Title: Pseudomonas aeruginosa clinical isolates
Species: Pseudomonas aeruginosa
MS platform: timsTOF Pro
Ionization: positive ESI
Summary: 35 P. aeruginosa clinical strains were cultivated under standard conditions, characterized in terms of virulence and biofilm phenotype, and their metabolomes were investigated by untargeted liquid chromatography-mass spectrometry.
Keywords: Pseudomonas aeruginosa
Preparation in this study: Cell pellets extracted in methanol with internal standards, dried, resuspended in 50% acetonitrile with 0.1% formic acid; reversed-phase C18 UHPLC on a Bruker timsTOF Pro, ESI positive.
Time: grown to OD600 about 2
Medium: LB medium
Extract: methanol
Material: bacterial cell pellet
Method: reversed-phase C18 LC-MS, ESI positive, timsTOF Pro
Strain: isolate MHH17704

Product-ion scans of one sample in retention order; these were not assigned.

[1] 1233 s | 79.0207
46.994/8
48.973/3
61.010/19
62.017/3
62.989/6
63.997/100
65.479/4
72.989/5
79.021/31

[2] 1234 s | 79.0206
46.994/10
48.973/8
61.008/6
62.018/6
62.988/7
63.997/100
77.040/4
79.022/40

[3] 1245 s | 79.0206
45.985/7
46.993/17
48.975/9
51.022/8
58.503/13
60.974/10
61.010/17
62.017/5
62.990/24
63.998/100
79.021/72

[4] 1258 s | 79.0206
46.994/6
48.975/8
60.974/4
61.010/14
62.017/5
62.990/11
63.997/100
64.969/9
65.383/3
79.021/58

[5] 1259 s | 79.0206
45.986/5
46.994/3
59.929/3
61.010/6
62.019/8
62.990/10
63.998/100
76.999/3
79.021/16

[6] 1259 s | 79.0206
46.994/9
48.972/12
60.481/5
61.010/3
63.997/100
65.001/4
65.480/5
71.488/4
72.938/3
77.001/6
79.022/36

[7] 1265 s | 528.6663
71.048/13
102.038/12
112.078/13
114.037/11
124.073/15
136.063/100
208.986/12
262.910/12
272.198/12
301.096/18
316.942/13
397.044/11
511.334/16
512.338/14

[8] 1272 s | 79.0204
45.987/3
46.995/7
48.974/6
51.476/4
61.010/18
62.018/4
62.989/4
63.998/100
68.982/4
69.485/9
79.021/52

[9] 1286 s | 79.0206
45.986/5
48.973/4
61.010/7
62.019/14
63.997/100
72.991/5
79.021/60

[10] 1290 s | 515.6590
73.047/15
81.068/16
95.049/13
105.072/12
114.037/14
136.063/100
142.087/12
159.058/29
178.020/11
212.098/19
261.131/20
396.910/12
431.720/11
451.991/15

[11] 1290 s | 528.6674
55.053/20
85.102/10
114.037/9
124.077/13
136.061/100
158.962/9
160.963/10
232.087/7
265.246/10
300.884/13
335.957/9
397.044/9
452.001/17
472.977/9

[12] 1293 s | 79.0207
45.987/6
60.975/9
62.990/22
63.997/100
79.021/52

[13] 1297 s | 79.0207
45.984/4
46.994/16
60.481/8
61.010/5
62.018/8
62.992/7
63.997/100
65.480/10
72.646/4
79.021/14

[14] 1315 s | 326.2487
98.985/17
123.081/10
124.038/10
128.060/11
159.067/22
168.079/28
170.998/10
174.125/11
182.058/12
184.075/55
185.081/12
198.091/26
267.164/11
326.249/100

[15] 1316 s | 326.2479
98.983/14
128.062/10
130.065/12
156.079/11
159.067/29
168.081/15
172.075/25
183.069/17
184.075/70
185.083/15
198.090/13
212.106/11
308.300/14
326.248/100

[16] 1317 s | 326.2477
57.073/9
98.983/9
123.042/7
129.069/6
143.074/6
144.043/7
159.068/24
168.080/31
172.077/12
184.076/100
185.080/10
186.090/9
198.092/21
326.247/90

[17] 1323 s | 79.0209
46.994/13
50.972/12
58.987/8
60.975/10
61.010/15
63.998/100
64.970/11
65.483/11
69.484/5
76.999/9
79.022/39

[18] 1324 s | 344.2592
68.012/7
98.982/8
116.048/7
117.058/7
130.066/17
145.052/16
158.061/18
159.068/45
162.054/8
172.075/27
174.082/8
186.090/39
342.713/7
344.258/100

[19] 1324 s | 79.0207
45.986/13
46.994/8
48.974/14
50.515/12
61.011/36
62.017/7
62.993/18
63.998/100
65.137/7
65.506/4
79.021/71

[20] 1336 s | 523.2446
71.036/6
88.020/11
93.069/8
184.072/6
184.096/9
184.985/13
196.132/10
202.906/8
238.936/9
297.167/11
328.815/10
350.861/9
447.976/8
523.247/100

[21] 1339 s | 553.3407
91.055/16
101.001/14
158.061/15
184.074/31
276.096/16
284.094/23
297.104/22
312.056/14
312.088/15
313.095/100
314.102/16
326.101/15
337.094/27
553.345/69

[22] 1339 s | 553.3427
81.071/17
130.032/18
183.068/16
220.077/17
267.033/15
288.198/14
313.097/100
314.098/27
337.098/24
351.122/16
365.128/21
411.209/17
437.217/21
553.339/78

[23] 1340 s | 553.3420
97.104/14
120.045/12
133.084/12
199.058/15
266.150/13
288.922/13
300.086/20
313.098/90
314.098/26
337.097/20
338.102/15
353.126/16
535.328/13
553.342/100

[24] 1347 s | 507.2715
135.004/8
149.022/8
162.050/9
177.116/14
180.100/11
201.122/6
202.908/8
212.968/7
240.923/8
320.889/8
386.445/4
503.372/5
507.272/100

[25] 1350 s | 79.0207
45.985/12
46.994/21
60.480/5
61.011/25
62.019/14
62.991/13
63.997/100
64.539/8
64.703/6
79.022/26

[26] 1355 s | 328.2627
58.994/13
91.054/11
95.015/8
98.984/27
115.055/10
118.062/8
130.062/8
143.072/10
159.069/83
161.076/11
165.055/11
172.074/43
245.893/12
328.263/100

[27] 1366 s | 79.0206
46.994/23
48.973/17
49.498/26
54.496/11
58.504/24
60.481/13
61.010/8
62.018/16
62.991/8
63.997/100
64.976/13
65.991/15
67.993/15
68.500/22

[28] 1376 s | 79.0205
46.993/26
47.302/4
61.010/8
62.017/12
62.989/5
63.997/100
65.482/9
72.991/10
79.023/42

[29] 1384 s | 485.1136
70.027/6
82.944/6
115.982/8
156.087/7
239.875/4
251.126/9
266.921/10
268.002/6
278.901/7
300.884/4
346.875/9
379.046/8
387.037/10
485.113/100

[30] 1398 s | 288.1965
71.084/3
104.051/6
105.035/3
118.062/5
130.066/6
133.052/5
146.061/28
147.068/12
148.067/4
150.937/4
175.062/15
188.071/21
189.074/4
288.196/100

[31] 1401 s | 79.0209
46.995/10
57.221/4
59.977/11
60.974/10
61.010/6
63.997/100
79.021/31

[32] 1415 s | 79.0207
46.994/7
48.974/7
59.977/10
60.481/9
60.974/4
61.011/6
62.017/7
63.997/100
65.478/6
79.021/31

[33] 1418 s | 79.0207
46.995/8
51.476/13
60.480/8
60.973/10
61.011/37
62.018/26
63.997/100
64.975/22
67.993/5
79.021/62

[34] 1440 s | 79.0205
46.995/10
47.131/4
61.010/16
62.988/6
63.997/100
65.479/6
72.990/7
79.020/13

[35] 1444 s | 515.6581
57.069/37
71.085/23
72.043/11
95.084/14
116.070/13
136.062/100
159.060/10
161.053/12
168.992/11
215.125/10
220.919/16
397.034/11
398.043/10
463.026/13

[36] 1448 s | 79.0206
46.994/30
47.972/4
47.997/7
61.009/10
62.020/9
62.988/12
63.997/100
79.023/15

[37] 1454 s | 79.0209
46.996/25
48.973/13
60.976/10
62.991/14
63.997/100
67.992/14
79.021/41

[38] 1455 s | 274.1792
51.940/16
70.981/9
80.947/7
101.004/15
146.061/12
147.068/17
158.059/5
168.949/9
174.055/5
175.063/12
188.068/9
274.180/100

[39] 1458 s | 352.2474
81.018/86
83.098/12
94.027/12
105.069/15
113.076/23
165.112/24
172.076/29
179.127/11
184.078/14
194.114/100
210.107/11
252.939/16
272.923/11
295.102/13

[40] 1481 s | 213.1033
86.096/27
94.054/5
98.096/8
103.053/8
117.058/4
128.051/8
144.082/19
149.047/6
169.077/32
169.089/9
170.086/28
171.082/10
198.078/32
213.102/100

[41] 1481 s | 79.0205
45.986/7
46.995/38
47.967/5
48.973/18
51.021/7
55.930/6
61.010/9
62.018/5
62.989/6
63.998/100
64.969/5
73.980/7
76.926/6
79.020/5

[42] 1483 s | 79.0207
46.994/18
48.974/7
49.500/8
51.474/8
53.038/7
54.497/24
61.009/7
62.019/7
62.930/7
62.990/25
63.503/9
63.997/100
64.969/15
68.501/7

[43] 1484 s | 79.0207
48.975/13
61.010/11
62.019/21
63.997/100
79.021/30

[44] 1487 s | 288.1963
82.946/3
110.069/2
130.066/3
136.110/2
146.060/29
147.068/12
159.071/2
175.064/22
176.068/3
186.054/3
187.059/5
188.070/7
189.075/3
288.196/100

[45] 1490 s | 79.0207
46.994/13
48.972/4
59.977/3
61.010/8
62.019/12
62.989/9
63.997/100
64.968/4
67.992/4
79.021/61

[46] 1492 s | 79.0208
46.994/20
47.966/7
50.971/3
60.976/6
62.019/6
63.997/100
64.969/5
65.478/10
79.021/40

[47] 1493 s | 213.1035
67.052/6
99.065/6
102.046/5
128.048/5
139.132/5
142.048/5
142.064/5
144.068/6
155.060/11
169.076/18
170.083/24
171.085/7
198.078/24
213.102/100

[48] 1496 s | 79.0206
45.987/6
46.994/5
60.480/7
61.011/5
62.019/8
62.990/10
63.997/100
79.021/34

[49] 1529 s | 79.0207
45.986/10
46.994/39
48.974/17
62.018/8
62.990/24
63.997/100
65.476/11
65.992/11
68.500/32
76.926/4

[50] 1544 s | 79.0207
46.993/38
61.009/8
62.991/11
63.998/100
79.021/43

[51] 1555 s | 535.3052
157.042/9
160.895/10
165.050/13
247.118/8
307.154/6
354.853/5
400.872/8
535.302/100

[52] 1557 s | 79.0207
48.973/10
56.963/7
60.481/18
61.009/6
62.018/7
63.997/100
65.477/4
79.021/41

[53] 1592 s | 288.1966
90.975/11
104.053/8
118.067/5
130.063/7
133.053/5
146.060/49
147.067/29
148.072/6
175.062/34
176.067/6
186.059/6
187.059/5
188.070/19
288.197/100

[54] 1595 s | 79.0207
46.994/23
48.973/15
60.481/6
61.009/8
62.016/9
62.988/7
63.998/100
65.479/11
72.990/9
79.021/29

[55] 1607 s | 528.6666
61.011/14
67.053/17
79.057/15
93.074/15
95.049/13
125.134/15
136.062/100
157.044/31
165.111/12
265.251/15
348.052/15
349.169/14
388.048/12
401.010/13

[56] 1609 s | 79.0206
46.994/6
61.010/5
62.013/10
62.990/12
63.158/3
63.997/100
79.020/25

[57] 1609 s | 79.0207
45.986/8
46.995/8
59.976/6
61.011/5
62.018/10
62.991/3
63.997/100
69.486/3
77.037/3
79.021/49

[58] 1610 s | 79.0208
45.986/8
46.995/14
60.973/8
62.017/7
63.997/100
72.990/12
79.021/58

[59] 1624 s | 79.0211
46.994/28
48.975/7
49.499/12
54.497/11
58.504/8
61.011/14
63.998/100
64.985/8
65.513/12
65.964/6
68.499/9
69.994/7
74.939/7
79.024/8

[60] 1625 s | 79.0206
51.476/4
58.988/4
61.010/21
62.018/13
62.987/4
63.997/100
65.000/10
65.479/6
72.990/6
79.021/57

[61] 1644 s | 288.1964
82.945/3
90.976/2
101.001/3
118.066/2
133.050/2
146.061/33
147.069/10
148.073/6
160.080/3
175.062/20
187.059/5
188.072/16
201.068/2
288.197/100

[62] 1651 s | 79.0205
45.985/4
46.994/5
48.974/3
60.480/4
61.011/13
62.017/5
63.997/100
65.478/8
79.021/60

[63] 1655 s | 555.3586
89.059/13
120.047/12
232.075/10
267.090/11
271.121/14
297.115/11
301.095/20
313.096/18
321.101/16
327.111/20
341.127/22
381.161/11
537.346/100
538.351/38

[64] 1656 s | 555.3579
81.021/12
136.084/12
216.923/12
249.118/14
300.093/16
301.094/17
313.098/34
314.100/33
341.134/14
397.191/13
411.205/12
537.348/100
538.350/36
555.358/17

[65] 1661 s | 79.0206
46.993/5
49.469/4
49.973/17
61.008/9
62.990/22
63.997/100
64.138/4
67.993/12
79.022/41

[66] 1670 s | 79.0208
46.997/10
47.460/4
60.974/5
61.012/8
63.997/100
79.021/26

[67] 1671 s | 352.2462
61.011/11
80.948/11
81.019/100
94.026/26
95.032/15
99.033/12
99.062/23
109.049/10
123.068/9
138.970/12
165.112/12
194.117/35
195.120/9
232.087/11

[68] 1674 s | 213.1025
85.064/6
142.063/7
144.069/9
144.082/13
145.084/10
169.076/88
170.086/6
173.113/9
198.078/53
199.082/8
213.104/100

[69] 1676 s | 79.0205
46.994/4
48.973/9
62.991/11
63.998/100
64.968/6
65.478/7
69.485/7
79.019/16

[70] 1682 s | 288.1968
80.948/3
110.072/4
118.067/5
129.059/6
130.067/6
146.060/31
147.068/30
160.075/4
175.064/14
176.064/5
183.148/4
188.070/17
189.074/7
288.196/100

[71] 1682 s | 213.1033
71.068/7
74.930/8
102.054/8
141.058/7
142.067/8
144.068/5
156.081/11
169.074/26
170.083/44
171.088/9
182.045/8
198.083/8
201.901/9
213.103/100

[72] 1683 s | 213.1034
76.927/9
92.048/8
99.093/8
114.096/9
115.056/8
142.065/7
144.070/6
169.076/42
170.083/44
171.085/9
194.079/6
197.088/7
198.079/16
213.102/100

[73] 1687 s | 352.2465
59.032/5
61.010/8
80.947/10
81.017/100
94.027/11
127.095/11
136.074/8
156.952/7
165.114/14
178.941/16
194.115/40
195.117/9
217.006/6
295.284/8

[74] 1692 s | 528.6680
81.076/17
97.099/14
114.039/38
136.064/100
137.059/13
137.131/16
141.068/22
168.103/15
218.968/17
260.874/23
265.251/14
328.209/14
330.074/13
451.993/19

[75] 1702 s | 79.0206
48.975/11
60.974/6
62.018/8
62.991/16
63.176/3
63.997/100
64.996/7
79.021/46

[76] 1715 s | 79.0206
46.995/6
48.974/23
61.010/8
62.018/9
62.989/11
63.997/100
74.485/10
79.021/40

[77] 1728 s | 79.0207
46.994/11
48.975/4
59.976/4
61.010/20
62.019/8
63.997/100
65.478/4
72.990/4
79.021/50

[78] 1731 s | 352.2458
61.011/20
80.948/24
81.018/100
94.025/34
96.926/10
105.043/12
123.038/13
128.062/11
154.077/9
156.955/25
165.113/23
194.117/40
207.104/9
210.108/20

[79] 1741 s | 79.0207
45.974/3
45.985/3
46.993/13
47.993/3
61.011/13
61.767/2
62.018/4
63.998/100
79.024/10

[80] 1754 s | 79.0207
46.993/9
47.400/4
48.975/5
60.483/11
61.012/14
62.017/14
62.988/5
63.997/100
79.021/60

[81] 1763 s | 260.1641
84.008/2
104.055/2
119.073/3
130.065/5
132.080/2
136.923/2
146.060/34
147.068/17
172.109/2
174.055/2
175.062/6
176.067/2
188.070/10
260.165/100

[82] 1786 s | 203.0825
76.031/3
77.041/4
78.037/4
82.028/11
84.959/5
95.954/6
124.935/3
130.064/8
131.063/4
155.059/4
162.092/3
185.072/100
186.075/14
203.083/49

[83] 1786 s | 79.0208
48.973/3
51.474/4
60.974/4
61.011/4
62.018/18
62.990/9
63.997/100
64.677/3
64.975/3
67.994/3
68.982/4
77.039/4
79.021/68

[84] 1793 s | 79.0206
46.994/6
48.974/4
51.023/5
61.010/9
62.019/10
63.997/100
65.000/7
65.479/4
79.021/69
